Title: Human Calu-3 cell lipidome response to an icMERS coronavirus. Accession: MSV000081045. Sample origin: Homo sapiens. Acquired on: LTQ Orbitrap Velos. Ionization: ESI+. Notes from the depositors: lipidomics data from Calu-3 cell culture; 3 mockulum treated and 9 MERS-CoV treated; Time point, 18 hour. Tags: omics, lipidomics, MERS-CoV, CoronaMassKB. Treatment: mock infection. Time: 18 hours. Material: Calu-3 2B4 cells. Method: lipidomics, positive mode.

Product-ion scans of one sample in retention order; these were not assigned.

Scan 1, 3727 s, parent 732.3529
184.0730	874
305.3769	22
361.1644	27
361.8643	32
379.0834	22
428.1189	25
501.1691	25
517.8585	23
554.3819	28
732.3533	999

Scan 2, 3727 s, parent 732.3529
184.0103	999
339.3352	48
340.3882	84
341.3961	51
392.3254	208
393.3149	327
394.3336	163
591.7272	432
713.6460	90
714.7068	142

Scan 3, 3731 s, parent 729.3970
343.0640	422
351.6842	494
353.3333	999
390.4305	717
391.3465	615
393.3256	624
669.5527	494
670.7924	349
711.1055	898
712.0141	636

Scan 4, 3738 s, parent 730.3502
339.2713	273
340.2816	211
364.2731	171
365.3724	97
367.4199	48
368.3795	50
392.3318	999
393.3287	854
712.6801	72
713.7161	280

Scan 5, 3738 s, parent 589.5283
307.2737	225
477.5338	41
489.5476	39
529.5704	102
531.6069	43
533.6677	57
553.5270	84
561.6544	42
571.5643	999
572.5462	224

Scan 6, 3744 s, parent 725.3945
340.0020	344
350.2648	31
351.3763	999
361.3478	35
364.3307	59
666.5975	61
681.5413	45
706.3491	39
707.7272	128
708.4895	352

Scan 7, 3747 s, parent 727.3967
340.0596	320
351.3677	750
352.4296	487
353.4339	644
364.2979	502
365.3359	447
667.6182	370
668.6068	999
709.7584	644
710.4672	416

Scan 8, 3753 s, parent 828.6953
183.9471	999
184.9910	182
629.7088	183
643.7544	40
686.7690	32
687.6656	351
769.6985	97
785.6168	182
810.1339	39
810.7800	246

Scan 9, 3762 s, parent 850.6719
184.0733	126
850.6733	999

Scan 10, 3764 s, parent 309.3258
309.2032	6
309.2204	5
309.2359	7
309.2530	7
309.2687	7
309.3261	999
309.3844	6

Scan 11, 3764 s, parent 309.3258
83.1005	192
123.1414	137
227.0234	122
233.0556	128
237.2058	138
249.1681	523
263.1920	160
273.2687	204
281.2621	388
291.2647	999

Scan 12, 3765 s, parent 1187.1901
404.2780	303
421.2020	528
617.7753	332
626.5090	353
718.9883	459
816.9576	310
817.9105	497
942.2244	574
1169.0144	999
1170.0663	489

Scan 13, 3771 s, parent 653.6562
95.0853	80
266.2845	123
267.2868	150
284.2944	261
285.2982	165
368.3865	128
369.3904	155
541.3750	90
597.4429	221
635.6537	999

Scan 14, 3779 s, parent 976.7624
634.7614	102
652.6852	999
653.4375	44
814.8010	112
958.9523	27

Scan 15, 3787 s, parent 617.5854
95.0852	461
97.1008	232
109.1008	350
121.1010	330
135.1167	283
262.2527	251
279.2677	369
307.2991	379
335.3304	498
617.5940	999

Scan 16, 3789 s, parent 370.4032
195.0139	131
216.1935	164
283.3363	145
300.3488	98
310.3435	162
311.1551	88
312.3890	98
324.2910	142
329.0266	429
353.3972	999

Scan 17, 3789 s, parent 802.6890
124.9375	22
124.9996	76
167.9796	94
184.0732	999
185.0767	119
185.9900	42
759.5269	63

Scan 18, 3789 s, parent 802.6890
183.9899	999
184.9688	101
661.7057	48
759.6747	73
783.7607	45
784.7510	91

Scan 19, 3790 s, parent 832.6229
183.9964	272
184.9758	32
385.3120	263
448.3788	999
474.3926	23
647.6599	24
691.6393	42
789.6624	109
813.9189	28
814.8141	198

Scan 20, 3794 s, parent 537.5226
127.0646	139
141.0662	201
155.0957	213
169.1011	213
225.2040	339
239.1858	195
263.2702	332
281.2394	999
297.2896	434
519.5884	200

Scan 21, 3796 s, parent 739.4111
339.9699	255
347.3537	301
365.3459	999
592.6031	115
614.7453	132
618.6216	176
619.7344	159
640.6021	191
641.6497	111
722.1994	435

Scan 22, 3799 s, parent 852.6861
184.0734	119
185.0769	9
852.6891	999

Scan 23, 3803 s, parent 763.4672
183.9866	833
185.0011	94
322.0065	215
389.4028	451
407.4039	999
621.6982	268
622.7100	155
665.6220	89
745.9017	106
746.5748	142

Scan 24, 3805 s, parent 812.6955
146.9816	151
184.0731	999
207.9979	227
264.2686	131
384.3830	56
605.5484	66
628.5993	97
629.6080	62
650.6441	895
812.6970	79

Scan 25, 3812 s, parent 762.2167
184.0135	625
185.0312	71
281.0406	93
283.0353	110
505.1613	110
506.2144	66
507.2018	103
619.7219	97
620.7277	999
621.6849	150

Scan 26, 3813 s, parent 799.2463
183.9688	690
591.6702	50
657.6422	136
658.6836	52
738.5905	133
739.6385	999
740.6205	226
755.6088	75
780.7468	62
781.7679	56

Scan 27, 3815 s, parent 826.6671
183.9582	683
643.6909	49
644.6893	80
645.7132	302
646.7074	357
663.7324	140
664.7166	149
685.6780	114
766.6849	819
767.6511	999

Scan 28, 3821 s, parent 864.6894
124.9996	12
146.9817	77
184.0732	499
641.6415	11
659.5864	10
680.6310	122
681.6360	449
804.6234	37
805.6280	167
864.6893	999

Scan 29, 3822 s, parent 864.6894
183.9707	36
680.7069	40
681.6858	65
723.6270	21
804.6863	817
805.6368	999

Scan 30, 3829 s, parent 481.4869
388.4446	44
390.4644	28
406.4619	156
407.4296	26
408.4958	28
426.4819	999
427.4185	144

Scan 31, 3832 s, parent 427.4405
272.2551	881
273.2052	807
286.2556	818
287.2711	880
301.3127	919
315.3290	999
329.3931	987
343.3290	994
357.3531	833
407.4385	921

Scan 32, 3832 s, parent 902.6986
183.9861	999
592.6532	84
717.8583	50
719.8724	54
761.7549	664
842.0007	82
842.7166	387
843.7123	176
883.9855	62
884.9227	80

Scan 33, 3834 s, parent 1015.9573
326.3214	166
496.6859	708
519.8896	166
520.7362	595
854.6787	158
892.7653	299
953.9378	268
956.1116	346
956.9709	315
998.1057	999

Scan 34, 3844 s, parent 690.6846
184.0511	575
439.1661	84
453.3943	86
565.4003	735
579.4502	326
616.6379	108
632.7181	736
634.6888	81
672.7306	999
673.6844	341

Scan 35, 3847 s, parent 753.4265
339.9804	217
361.3440	318
378.7450	75
379.3853	999
736.2255	357

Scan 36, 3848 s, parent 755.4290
339.9755	169
341.0852	103
342.0399	207
361.3588	340
362.4167	191
363.4404	209
379.3887	999
380.3908	595
381.4425	701
738.3494	593

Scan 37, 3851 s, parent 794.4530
120.9659	45
124.9996	33
146.9817	148
164.0082	88
184.0732	999
264.2679	35
307.2993	40
589.5556	37
735.5299	135
751.5607	90

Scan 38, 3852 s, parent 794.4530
184.0280	219
521.5104	44
611.6593	37
647.7587	36
653.7380	109
669.8130	84
670.7666	45
734.6696	60
735.6201	999
751.6439	539

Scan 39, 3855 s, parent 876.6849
183.9986	440
691.7826	41
733.8865	20
734.8094	232
735.7654	999
736.4561	33
816.7526	145
817.7413	91
832.7672	222
833.7431	120

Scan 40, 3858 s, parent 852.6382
95.0852	22
124.9996	29
184.0732	999
203.1795	32
330.2792	21
425.3988	194
711.6282	200

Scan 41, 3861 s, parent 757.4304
343.1335	200
574.5970	208
616.5965	188
697.2346	320
697.9058	413
698.8830	571
722.8050	218
729.9238	196
738.8127	649
740.0388	999

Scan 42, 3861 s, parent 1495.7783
567.2585	245
623.5580	276
873.6285	999
875.4243	214
878.5486	432
891.7477	214
895.5885	760
896.5465	931
897.6368	566
1452.6141	375

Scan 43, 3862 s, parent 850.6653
146.9816	158
164.0082	50
184.0731	999
645.6168	215
667.5993	155
687.6279	33
709.6094	68
791.5917	800
807.5882	28
850.6656	300

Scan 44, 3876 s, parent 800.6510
183.9911	999
461.3626	25
504.3951	40
560.5372	24
659.6536	154
739.5740	63
740.6425	922
741.6318	322
781.7505	22
782.7936	31

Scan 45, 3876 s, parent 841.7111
146.9817	67
184.0731	999
656.6311	29
657.6339	99
658.6380	244
717.6149	33
781.6267	126
782.6294	457
841.7034	138

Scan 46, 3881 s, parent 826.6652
184.0027	394
621.8012	21
627.6214	83
685.8002	35
725.6833	22
765.7335	28
766.7148	434
767.7147	999
783.7650	22
808.8832	22

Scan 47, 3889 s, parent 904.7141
183.9383	999
592.5082	146
763.7235	141
822.7225	72
844.7415	406
845.7545	155
846.8370	51
885.8889	67
886.8271	105
887.7900	72

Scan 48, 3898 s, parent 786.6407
184.0390	43
364.2948	125
367.3757	50
392.3497	999
395.3648	349
420.3536	203
423.4003	63
448.4021	62
474.3942	217
768.7052	186

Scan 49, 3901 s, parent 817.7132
183.9623	999
184.9550	128
677.6586	29
800.7680	108

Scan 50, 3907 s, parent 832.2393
149.0448	302
184.0732	425
221.0842	509
281.0510	507
285.0095	197
299.0616	305
341.0175	271
355.0698	999
359.0283	195
415.0365	242

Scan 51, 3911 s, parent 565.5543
141.0317	197
155.1439	196
169.0871	193
183.0948	226
197.1232	194
239.1503	178
253.2446	391
291.2499	414
297.2312	453
309.2735	999

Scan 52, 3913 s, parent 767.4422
339.9828	177
375.3847	364
393.3552	999
620.6548	308
642.6613	299
669.5745	159
707.5237	309
708.6052	146
749.8262	229
750.4791	215

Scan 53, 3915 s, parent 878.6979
183.9648	999
592.6094	42
695.7662	23
737.0149	23
737.7236	199
817.6939	31
818.6954	297
819.7321	180

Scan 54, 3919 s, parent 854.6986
183.9750	999
184.9785	33
673.7637	115
674.7607	75
691.7988	36
692.7691	41
713.7837	561
794.6907	92
795.6890	77
836.9519	33

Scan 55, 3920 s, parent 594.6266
239.2374	326
267.2603	870
295.2964	999
300.3369	140
323.3469	602
328.3697	184
356.4136	88
536.6597	239
576.7091	363
577.6125	85

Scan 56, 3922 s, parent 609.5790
97.1009	43
268.2999	999
269.3032	353
286.3103	158
287.3138	59
340.3574	283
341.3605	128
590.6234	327
591.6270	424
609.5739	34

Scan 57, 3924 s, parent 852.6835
184.0024	916
668.7595	32
669.8401	47
672.7806	251
690.8072	120
711.7404	747
791.6798	46
792.7524	999
793.7292	870
835.0621	38

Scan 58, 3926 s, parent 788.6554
184.0181	194
392.3412	91
393.3268	101
394.3272	38
396.3993	42
448.3956	51
449.4237	79
450.4235	38
647.7084	999
770.7276	47

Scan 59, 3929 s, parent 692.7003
109.1010	24
123.1162	24
125.0000	32
184.0730	999
309.2773	35
349.3600	21
616.5889	21
669.7673	21

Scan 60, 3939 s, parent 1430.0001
576.6599	353
577.8081	260
601.7679	351
825.7458	259
850.5049	290
852.6456	999
853.7756	461
905.1885	270
1370.1550	249
1411.9622	683

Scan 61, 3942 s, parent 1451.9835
575.6484	350
576.6420	349
601.6780	335
602.6620	363
849.6434	823
850.6040	892
851.6016	137
875.6229	822
876.6127	999
877.6038	273

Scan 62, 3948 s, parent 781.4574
340.0374	165
389.4717	446
406.2397	21
407.4468	999
656.7713	47
657.8029	30
763.7370	59
764.5134	146

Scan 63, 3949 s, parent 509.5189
111.1058	49
149.1129	46
153.1208	42
163.1054	44
167.1367	42
195.1785	42
294.3572	46
364.4365	43
453.6626	708
455.5364	999

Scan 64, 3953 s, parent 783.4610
342.0126	181
389.4125	378
390.4735	342
391.4634	322
407.4527	999
408.4464	874
409.4392	672
723.6131	511
765.6059	294
766.4909	266

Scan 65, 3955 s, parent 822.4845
184.0121	999
639.7026	46
681.7261	42
698.8029	37
724.7215	48
762.8544	54
763.6782	827
779.6740	153
804.1775	77
804.9628	59

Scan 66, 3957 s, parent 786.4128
124.9997	31
184.0732	999
294.3179	20
313.2738	28
339.2891	155
367.3202	38
392.2919	49
395.3515	257
448.3541	32
786.4146	196

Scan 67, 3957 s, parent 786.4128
184.0326	406
367.4244	59
392.3823	999
395.4152	400
420.4794	126
448.4514	612
474.3935	105
768.1534	104
768.8099	235
786.4206	482

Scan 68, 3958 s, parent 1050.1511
268.3001	26
296.3312	25
297.3346	20
524.5766	489
525.5799	999
526.5831	542
527.5865	35

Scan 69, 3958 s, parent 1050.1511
524.8445	729
525.6630	999
526.5645	320

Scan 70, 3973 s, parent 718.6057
183.9980	113
524.6796	999
577.6389	62
700.8089	38

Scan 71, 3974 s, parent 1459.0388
839.7465	408
853.5726	226
857.5522	999
858.5979	364
875.6011	595
876.6848	286
884.7417	401
1176.2418	230
1396.6499	266
1440.5383	276

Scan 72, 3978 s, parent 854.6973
183.9774	999
671.8124	22
712.6972	82
713.7600	92
794.7084	224
795.6998	205
809.7640	24
810.6647	163
811.6759	104
836.8316	38

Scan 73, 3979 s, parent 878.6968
184.0228	999
592.6205	32
604.7386	169
737.8122	137
796.8080	37
817.8385	50
818.7086	479
819.7209	306
835.7820	68
860.9253	46

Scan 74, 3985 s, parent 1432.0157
551.5781	498
604.5717	653
857.5385	634
904.6497	470
1143.0074	585
1159.8669	515
1173.1342	634
1301.4268	559
1372.9987	469
1414.5358	999

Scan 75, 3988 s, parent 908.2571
149.0446	76
184.0731	999
185.0769	135
221.0841	101
225.0427	63
281.0511	68
341.0174	96
343.0144	55
355.0691	93
359.0285	53

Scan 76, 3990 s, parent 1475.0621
853.5303	329
854.4860	420
871.4730	891
872.5020	999
873.5508	325
874.5542	255
881.5609	451
882.5607	599
899.5259	861
900.5126	914

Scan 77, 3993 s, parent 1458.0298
575.5414	572
578.6597	675
607.2672	701
851.6080	597
853.7373	641
856.9064	556
857.5551	579
880.5685	910
881.4562	999
1439.4187	615

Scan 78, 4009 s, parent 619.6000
219.1622	72
268.2717	125
297.2892	100
345.3587	545
363.3837	999
368.4264	274
369.4422	88
373.4536	96
391.4174	169
601.6751	191

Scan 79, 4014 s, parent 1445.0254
849.6067	398
852.6843	395
853.5377	528
871.5811	560
897.6141	671
962.2198	397
1384.2579	367
1400.6117	492
1426.3280	999
1427.2218	769

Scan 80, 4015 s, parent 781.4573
389.4540	254
634.8214	174
656.7812	999
657.7212	446
721.5923	486
722.6788	341
737.7283	197
762.9044	126
763.8452	401
764.6858	175

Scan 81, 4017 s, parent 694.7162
339.3331	61
564.9572	80
631.8812	96
636.7089	934
639.7163	84
658.7717	59
660.7350	56
675.8273	90
676.7202	999
677.7495	220

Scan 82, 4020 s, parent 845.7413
183.9810	999
184.9567	56
660.6877	34
703.8026	20
704.7349	234
785.7865	20
786.7576	27
827.8441	138

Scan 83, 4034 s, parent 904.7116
183.9607	783
283.2622	213
309.3277	104
629.6569	96
843.8278	193
844.7546	999
845.6905	650
886.0361	111
886.9189	152
887.8268	176

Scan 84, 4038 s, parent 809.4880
340.0706	218
434.3341	30
435.5158	999
684.8298	22
749.7542	24
791.9317	46
792.6911	109

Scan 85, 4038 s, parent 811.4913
340.0119	180
342.0513	217
417.4426	452
434.8914	125
435.5252	999
751.6949	389
752.7914	244
767.7937	71
793.1642	89
794.2599	318

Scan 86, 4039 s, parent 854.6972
184.0140	999
504.4163	56
713.7964	35
793.7258	42
794.7592	469
795.7463	393
810.4764	25
811.8361	41
835.9792	31
836.9370	39

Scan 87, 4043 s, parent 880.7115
183.9458	569
696.6910	40
697.7622	42
739.6668	73
819.6641	81
820.6932	999
821.6835	620
837.6753	67
862.9081	31
863.8724	38

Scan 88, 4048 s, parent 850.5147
97.1006	33
111.1163	31
124.9993	32
146.9816	371
184.0730	999
185.0764	40
363.3611	34
645.6168	222
667.5997	169
791.5914	567

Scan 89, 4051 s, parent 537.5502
153.1283	36
163.2081	45
281.2774	268
299.3650	110
444.6779	108
462.5382	556
463.5551	412
464.5589	65
519.6183	148
520.6653	999

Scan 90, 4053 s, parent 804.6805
183.9678	999
184.9357	74
605.6312	130
619.6536	21
663.7285	35
745.5933	22
785.8792	26
786.7893	34

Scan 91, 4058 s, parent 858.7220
183.9816	999
184.9526	190
185.9909	52
594.5020	25
717.7412	940
799.7346	24
839.8511	30
840.8491	36

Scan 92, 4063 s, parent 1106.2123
296.3317	74
297.3351	48
535.6014	25
552.6092	657
553.6119	999
554.6149	386
555.6165	44

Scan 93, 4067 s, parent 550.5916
270.3188	65
282.3211	38
284.3313	126
294.3312	197
295.2070	40
296.3235	268
298.3406	157
300.3324	392
532.6210	999
533.6573	308

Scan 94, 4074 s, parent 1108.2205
296.3310	46
297.3344	61
298.3379	32
536.6044	22
552.6080	201
553.6111	738
554.6139	999
555.6163	594
556.6194	138

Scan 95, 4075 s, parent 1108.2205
552.8342	273
553.7696	862
554.6494	999
555.5831	396
556.5606	47

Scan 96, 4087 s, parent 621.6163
225.1395	393
239.1326	647
297.2161	638
309.2434	661
347.3430	770
365.3104	999
379.3678	529
407.4199	790
592.6783	380
603.6003	557

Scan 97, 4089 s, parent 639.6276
144.9734	114
172.9489	394
201.0538	873
219.1899	103
313.2746	84
575.6627	63
582.9106	67
593.7894	72
621.6422	999
622.7393	147

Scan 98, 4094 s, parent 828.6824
184.0188	999
392.4095	42
437.4406	25
490.4664	38
687.8527	79
768.7879	87
769.7485	295
809.9335	44
810.8683	113
811.8158	48

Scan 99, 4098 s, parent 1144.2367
552.8007	462
566.6503	96
592.8122	999
691.7189	118
869.9911	101
940.0087	86
1069.9755	106
1082.7655	97
1126.1533	145
1127.1161	257

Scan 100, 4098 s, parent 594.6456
284.2947	219
285.2982	201
286.3009	19
340.3574	299
341.3604	420
342.3634	56
575.6324	25
594.6454	999

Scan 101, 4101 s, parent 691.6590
184.0735	32
199.1490	39
313.3108	32
339.3025	247
619.7686	36
631.6584	44
655.8619	42
673.0529	61
673.7791	999
674.7766	97

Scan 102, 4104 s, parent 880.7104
183.9425	389
283.2830	37
674.7900	23
696.7119	32
697.6776	23
819.7694	88
820.6964	999
821.6765	634
837.7224	51
863.8266	34

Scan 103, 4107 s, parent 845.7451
183.9853	999
184.9836	52
589.6826	33
660.7640	95
704.6913	102
721.7495	45
785.9490	57
786.7515	48
827.8514	290
828.9471	27

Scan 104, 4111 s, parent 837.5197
339.9825	177
445.4983	610
462.6612	65
463.5278	999
777.6547	40
778.7191	214
780.7170	26
819.8766	52
820.5161	103

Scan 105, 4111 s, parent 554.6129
296.3315	292
297.3347	382
298.3379	43
300.3262	36
301.3294	42
535.6013	216
536.6044	55
554.6144	999

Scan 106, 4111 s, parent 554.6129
535.7906	999
536.7969	45

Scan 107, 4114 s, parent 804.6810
183.9530	999
519.5249	31
521.5336	44
533.4901	188
547.5446	85
561.5453	55
605.5668	105
663.6004	32
786.8525	41
787.8403	50

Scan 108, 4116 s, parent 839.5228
342.0703	125
446.5359	223
463.5192	485
464.4629	353
762.6577	133
779.7545	264
780.7451	999
792.5848	193
821.6520	204
822.6652	158

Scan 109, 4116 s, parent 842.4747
183.9840	168
313.2367	118
392.3005	227
495.4887	524
521.4971	494
569.5187	250
597.6127	374
625.5997	249
824.8605	141
825.7726	999

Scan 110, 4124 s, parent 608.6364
284.2944	754
285.2978	677
296.3307	232
300.3259	711
340.3571	822
341.3601	999
342.3631	202
352.3927	183
356.3881	433
590.6609	132

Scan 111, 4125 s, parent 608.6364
284.3101	638
285.3272	547
300.3511	523
341.4180	999
342.4085	130
356.4420	372
552.4536	227
589.7679	75
590.8621	576
591.7386	983

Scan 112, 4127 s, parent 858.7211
183.9480	999
184.9550	200
185.9664	65
673.8052	26
717.7630	501
798.8568	39
799.6463	24
839.9489	58
840.9851	125
841.8505	24

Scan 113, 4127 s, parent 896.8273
95.0855	44
123.1157	39
146.9814	131
184.0731	999
185.0764	45
207.9979	225
689.6378	62
691.6492	40
711.6208	35
713.6306	121

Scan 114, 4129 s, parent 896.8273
455.4266	251
479.5078	274
507.6014	255
549.5745	192
625.6468	187
711.7277	204
811.7521	191
837.7814	569
878.9970	458
879.8592	999

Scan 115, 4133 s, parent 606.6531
228.1701	112
256.2603	29
284.2607	811
312.3580	48
340.3582	999
356.3509	229
368.3760	49
396.4426	170
588.6521	96
589.6818	61

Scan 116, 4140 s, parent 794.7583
95.0853	48
121.1010	46
146.9817	242
184.0731	999
520.4464	46
521.4502	63
522.4582	74
523.4630	101
549.4808	81
735.5294	72

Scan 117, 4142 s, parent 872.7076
183.9716	999
571.6917	43
687.7038	211
787.8300	42
812.9220	45
813.7249	113
814.9222	57
853.9360	99
854.8987	210
855.8374	135

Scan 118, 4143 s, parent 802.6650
183.9672	999
545.5515	53
546.5972	31
566.6727	347
573.5724	35
661.6475	140
742.8211	36
783.7800	124
784.7991	211
785.7499	41
